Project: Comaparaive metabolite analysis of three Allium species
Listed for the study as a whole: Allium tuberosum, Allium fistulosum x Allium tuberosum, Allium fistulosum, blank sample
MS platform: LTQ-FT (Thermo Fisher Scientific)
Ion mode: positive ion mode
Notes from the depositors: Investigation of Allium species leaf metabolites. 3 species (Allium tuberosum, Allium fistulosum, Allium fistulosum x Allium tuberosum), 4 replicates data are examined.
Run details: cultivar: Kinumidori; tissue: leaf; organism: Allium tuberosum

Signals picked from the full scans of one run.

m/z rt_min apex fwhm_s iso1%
269.102 20.20 8.9e4 11 -
1143.443 20.20 2.0e4 7 -
361.165 20.23 3.9e4 9 -
318.591 20.23 3.8e4 7 -
554.176 20.23 1.9e4 47 -
463.131 20.23 1.9e4 86 -
610.306 20.23 1.8e4 14 -
558.255 20.26 7.1e4 14 44
224.012 20.26 5.5e4 33 -
269.161 20.26 2.1e4 7 -
677.211 20.29 1.0e5 9 31
1463.274 20.32 3.2e4 9 -
1463.475 20.32 3.0e4 7 -
611.169 20.32 1.8e4 16 -
236.184 20.35 3.7e4 39 -
872.292 20.35 3.1e4 19 -
1462.875 20.35 2.5e4 11 -
470.092 20.35 1.9e4 11 -
224.012 20.38 5.4e4 11 -
810.434 20.38 3.7e4 10 -
1463.675 20.38 2.5e4 7 -
598.178 20.38 1.9e4 10 -
427.042 20.38 1.5e4 21 -
453.233 20.41 3.8e4 12 -
563.140 20.41 1.7e4 18 -
386.015 20.44 3.2e4 41 -
872.092 20.44 2.9e4 9 -
676.097 20.47 2.3e4 12 -
405.176 20.50 6.9e4 10 -
389.217 20.52 7.5e4 9 -
264.106 20.52 4.7e4 7 -
469.354 20.52 4.7e4 78 30
610.193 20.52 4.5e4 7 -
284.620 20.52 4.5e4 7 -
810.902 20.55 5.3e4 55 -
642.334 20.55 4.8e4 7 -
229.180 20.55 3.7e4 9 -
418.080 20.58 8.8e4 11 -
340.161 20.58 4.5e4 11 -
235.178 20.58 2.4e4 14 -
391.285 20.58 2.1e4 56 -
378.028 20.58 1.7e4 68 -
249.206 20.62 4.4e4 51 -
305.123 20.62 2.6e4 7 -
542.094 20.62 2.1e4 7 -
609.252 20.62 1.5e4 15 -
455.249 20.65 3.0e4 13 -
482.260 20.65 3.0e4 7 -
417.176 20.68 9.3e4 7 -
517.101 20.68 6.8e4 7 -
640.319 20.68 6.0e4 13 40
277.078 20.68 5.6e4 7 -
490.175 20.68 5.5e4 7 -
636.136 20.68 3.8e4 7 -
1025.451 20.68 3.5e4 7 -
403.124 20.68 3.0e4 9 -
376.032 20.68 2.3e4 48 -
610.212 20.68 1.9e4 20 -
677.211 20.71 3.4e4 11 -
623.280 20.71 1.9e4 13 -
337.041 20.74 7.2e4 11 -
479.249 20.74 4.8e4 8 -
552.194 20.74 1.9e4 15 -
380.037 20.74 1.8e4 13 -
540.948 20.77 3.1e4 50 -
949.263 20.77 2.8e4 9 -
1163.448 20.77 2.0e4 11 -
284.620 20.80 5.8e4 8 -
517.156 20.80 3.7e4 9 -
610.193 20.80 3.3e4 17 -
224.012 20.83 6.3e4 6 -
431.192 20.83 5.7e4 7 -
448.218 20.83 4.7e4 7 -
391.239 20.83 4.5e4 6 -
872.293 20.86 6.4e4 63 -
611.162 20.86 6.2e4 7 -
625.308 20.86 1.8e4 17 -
609.175 20.93 8.9e4 9 -
490.229 20.93 7.2e4 9 -
473.202 20.93 6.8e4 9 -
224.012 20.93 6.2e4 39 -
369.068 20.93 3.6e4 9 -
386.094 20.93 2.9e4 9 -
541.280 20.93 1.8e4 9 -
377.041 20.96 5.2e4 253 -
872.694 20.99 3.1e4 39 -
198.185 20.99 2.8e4 132 -
610.296 20.99 2.6e4 19 -
477.233 20.99 2.3e4 18 -
567.182 20.99 2.2e4 17 -
494.260 20.99 1.7e4 9 -
427.042 21.02 1.9e4 59 -
505.265 21.05 8.3e4 20 29
810.380 21.05 2.8e4 22 -
810.872 21.05 1.8e4 26 -
395.192 21.08 3.3e4 7 -
142.098 21.11 5.1e4 31 -
461.238 21.11 3.6e4 7 -
810.452 21.11 1.8e4 26 78
583.177 21.14 6.4e4 17 42
